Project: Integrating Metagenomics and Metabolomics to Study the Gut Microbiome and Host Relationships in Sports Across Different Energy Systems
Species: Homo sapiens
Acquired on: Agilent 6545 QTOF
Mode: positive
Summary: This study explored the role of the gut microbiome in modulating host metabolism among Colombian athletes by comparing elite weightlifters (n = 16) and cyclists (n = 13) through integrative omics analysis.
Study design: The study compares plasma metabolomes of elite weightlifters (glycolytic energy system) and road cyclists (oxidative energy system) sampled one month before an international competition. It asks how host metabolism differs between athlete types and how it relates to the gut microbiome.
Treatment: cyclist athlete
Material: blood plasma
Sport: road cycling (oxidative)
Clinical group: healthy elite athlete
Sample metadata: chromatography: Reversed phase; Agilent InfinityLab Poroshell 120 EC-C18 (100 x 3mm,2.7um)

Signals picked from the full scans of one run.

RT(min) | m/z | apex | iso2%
16.51 | 545.418 | 1.6e3 | -
16.51 | 669.497 | 1.5e3 | -
16.53 | 521.422 | 7.1e3 | -
16.53 | 797.589 | 6.7e3 | -
16.53 | 267.269 | 5.6e3 | -
16.53 | 964.716 | 5.0e3 | -
16.53 | 519.405 | 4.6e3 | -
16.53 | 441.298 | 4.4e3 | -
16.53 | 71.086 | 4.4e3 | -
16.53 | 57.070 | 4.2e3 | -
16.53 | 814.575 | 3.9e3 | -
16.53 | 482.862 | 3.3e3 | -
16.53 | 95.086 | 3.3e3 | -
16.53 | 97.101 | 3.1e3 | -
16.53 | 726.558 | 2.8e3 | -
16.53 | 447.346 | 2.8e3 | -
16.53 | 457.352 | 2.8e3 | -
16.53 | 123.117 | 2.6e3 | -
16.53 | 749.532 | 2.5e3 | -
16.53 | 543.402 | 2.4e3 | -
16.53 | 295.228 | 2.2e3 | -
16.53 | 870.653 | 2.1e3 | -
16.53 | 719.539 | 1.9e3 | -
16.53 | 533.456 | 1.8e3 | -
16.53 | 111.117 | 1.8e3 | -
16.53 | 127.149 | 1.8e3 | -
16.53 | 137.133 | 1.8e3 | -
16.53 | 768.492 | 1.3e3 | -
16.53 | 293.175 | 1.3e3 | -
16.55 | 491.374 | 5.0e3 | -
16.55 | 553.391 | 4.7e3 | -
16.55 | 547.520 | 4.2e3 | -
16.55 | 726.543 | 3.4e3 | -
16.55 | 435.369 | 3.0e3 | -
16.55 | 789.562 | 2.8e3 | -
16.55 | 298.381 | 2.1e3 | -
16.55 | 587.512 | 2.1e3 | -
16.55 | 340.393 | 2.0e3 | -
16.55 | 601.479 | 1.7e3 | -
16.55 | 572.437 | 1.5e3 | -
16.56 | 728.578 | 4.9e3 | -
16.56 | 256.264 | 4.2e3 | -
16.56 | 452.395 | 3.8e3 | -
16.56 | 777.582 | 3.4e3 | -
16.56 | 804.596 | 3.1e3 | -
16.56 | 816.621 | 2.7e3 | -
16.58 | 920.690 | 6.4e3 | -
16.58 | 848.590 | 2.2e3 | -
16.58 | 107.086 | 2.2e3 | -
16.58 | 558.460 | 2.2e3 | -
16.58 | 227.201 | 1.9e3 | -
16.58 | 256.300 | 1.8e3 | -
16.60 | 505.426 | 5.2e3 | -
16.60 | 547.435 | 3.2e3 | -
16.60 | 766.690 | 2.1e3 | -
16.60 | 122.054 | 1.6e3 | -
16.60 | 529.425 | 1.5e3 | -
16.61 | 210.186 | 6.4e3 | -
16.61 | 360.290 | 6.1e3 | -
16.61 | 304.228 | 5.4e3 | -
16.61 | 601.439 | 2.0e3 | -
16.61 | 133.101 | 1.9e3 | -
16.61 | 405.373 | 1.9e3 | -
16.61 | 848.617 | 1.4e3 | -
16.63 | 876.665 | 8.1e3 | -
16.63 | 223.064 | 6.8e3 | -
16.63 | 685.205 | 5.1e3 | -
16.63 | 751.570 | 3.3e3 | -
16.63 | 636.594 | 3.0e3 | -
16.63 | 468.390 | 1.8e3 | -
16.63 | 801.549 | 1.6e3 | -
16.63 | 912.661 | 1.3e3 | -
16.64 | 756.588 | 5.1e3 | -
16.64 | 686.202 | 3.9e3 | -
16.64 | 692.620 | 3.4e3 | -
16.64 | 824.613 | 2.4e3 | -
16.64 | 826.660 | 1.7e3 | -
16.64 | 628.507 | 1.7e3 | -
16.64 | 934.518 | 1.4e3 | -
16.64 | 546.426 | 1.4e3 | -
16.66 | 833.640 | 6.7e3 | -
16.66 | 425.306 | 6.6e3 | -
16.66 | 775.604 | 4.2e3 | -
16.66 | 573.451 | 4.1e3 | -
16.66 | 826.625 | 3.9e3 | -
16.68 | 776.580 | 5.5e3 | -
16.68 | 752.559 | 5.4e3 | -
16.68 | 630.479 | 3.8e3 | -
16.68 | 565.568 | 3.7e3 | -
16.68 | 751.551 | 3.1e3 | -
16.68 | 750.608 | 1.8e3 | -
16.68 | 850.667 | 1.8e3 | -
16.68 | 518.385 | 1.6e3 | -
16.68 | 426.367 | 1.6e3 | -
16.68 | 792.705 | 1.3e3 | -
16.69 | 121.029 | 4.0e3 | -
16.69 | 149.046 | 3.5e3 | -
16.69 | 420.320 | 3.3e3 | -
16.69 | 281.052 | 3.3e3 | -
16.69 | 150.027 | 3.2e3 | -
16.69 | 149.036 | 3.2e3 | -
16.69 | 155.070 | 3.1e3 | -
16.69 | 719.577 | 2.4e3 | -
16.69 | 149.058 | 2.1e3 | -
16.69 | 270.334 | 1.8e3 | -
16.69 | 281.211 | 1.7e3 | -
16.69 | 393.321 | 1.6e3 | -
16.69 | 339.380 | 1.5e3 | -
16.71 | 859.499 | 5.1e3 | -
16.71 | 521.443 | 2.6e3 | -
16.71 | 830.603 | 2.1e3 | -
16.71 | 574.455 | 2.0e3 | -
16.71 | 859.530 | 1.6e3 | -
16.73 | 747.575 | 7.2e3 | -
16.73 | 425.363 | 4.3e3 | -
16.73 | 751.561 | 2.8e3 | -
16.73 | 434.325 | 2.5e3 | -
16.73 | 177.112 | 2.5e3 | -
16.73 | 728.525 | 2.0e3 | -
16.73 | 927.268 | 1.9e3 | -
16.73 | 699.598 | 1.9e3 | -
16.73 | 304.334 | 1.7e3 | -
16.73 | 842.603 | 1.5e3 | -
16.73 | 437.196 | 1.4e3 | -
16.74 | 496.422 | 4.6e3 | -
16.74 | 85.101 | 2.3e3 | -
16.74 | 543.431 | 2.0e3 | -
16.74 | 114.091 | 1.7e3 | -
16.76 | 822.634 | 6.4e3 | -
16.76 | 327.382 | 3.3e3 | -
16.76 | 924.271 | 3.0e3 | -
16.76 | 856.716 | 2.1e3 | -
16.78 | 654.605 | 6.3e3 | -
16.78 | 674.505 | 3.4e3 | -
16.78 | 925.272 | 3.1e3 | -
16.78 | 435.347 | 2.7e3 | -
16.78 | 776.609 | 2.3e3 | -
16.78 | 826.565 | 2.2e3 | -
16.78 | 687.202 | 2.1e3 | -
16.78 | 791.635 | 1.9e3 | -
16.78 | 637.453 | 1.8e3 | -
16.79 | 515.372 | 5.7e3 | -
16.79 | 748.579 | 3.6e3 | -
16.79 | 228.269 | 3.4e3 | -
16.79 | 774.545 | 3.1e3 | -
16.79 | 749.541 | 2.5e3 | -
16.79 | 135.117 | 2.5e3 | -
16.79 | 123.117 | 2.2e3 | -
16.79 | 902.679 | 2.1e3 | -
16.79 | 892.513 | 1.9e3 | -
16.79 | 809.735 | 1.7e3 | -
16.81 | 251.201 | 7.5e3 | -
16.81 | 547.402 | 3.9e3 | -
16.81 | 524.444 | 3.6e3 | -
16.81 | 497.423 | 3.3e3 | -
16.81 | 824.608 | 2.3e3 | -
16.81 | 734.612 | 2.1e3 | -
16.81 | 419.352 | 1.6e3 | -
16.81 | 615.943 | 1.5e3 | -
16.83 | 684.203 | 8.6e3 | -
16.83 | 523.436 | 6.0e3 | -
16.83 | 802.538 | 4.7e3 | -
16.83 | 488.395 | 3.6e3 | -
16.83 | 327.253 | 3.0e3 | -
16.83 | 754.581 | 2.2e3 | -
16.83 | 888.485 | 2.1e3 | -
16.83 | 298.380 | 2.0e3 | -
16.83 | 384.348 | 1.9e3 | -
16.83 | 680.616 | 1.8e3 | -
16.83 | 369.429 | 1.7e3 | -
16.84 | 858.652 | 3.9e3 | -
16.84 | 503.410 | 3.8e3 | -
16.84 | 615.520 | 2.2e3 | -
16.84 | 675.509 | 1.8e3 | -
16.84 | 842.491 | 1.7e3 | -
16.84 | 885.511 | 1.6e3 | -
16.84 | 816.704 | 1.4e3 | -
16.86 | 821.624 | 6.3e3 | -
16.86 | 391.358 | 2.9e3 | -
16.86 | 543.402 | 2.7e3 | -
16.86 | 593.426 | 2.7e3 | -
16.86 | 766.690 | 2.6e3 | -
16.86 | 809.706 | 2.3e3 | -
16.86 | 721.555 | 1.9e3 | -
16.86 | 556.443 | 1.5e3 | -
16.88 | 545.411 | 2.4e3 | -
16.88 | 728.524 | 2.2e3 | -
16.88 | 720.554 | 2.1e3 | -
16.89 | 540.449 | 6.8e3 | 23
16.89 | 850.251 | 6.3e3 | 86
16.89 | 607.392 | 5.8e3 | -
16.89 | 620.495 | 3.8e3 | -
16.89 | 723.510 | 3.7e3 | -
16.89 | 841.488 | 3.1e3 | -
16.89 | 637.502 | 3.1e3 | -
16.89 | 719.537 | 2.3e3 | -
16.89 | 754.657 | 2.2e3 | -
16.89 | 1000.288 | 2.1e3 | -
16.89 | 706.586 | 2.0e3 | -
16.89 | 867.503 | 1.8e3 | -
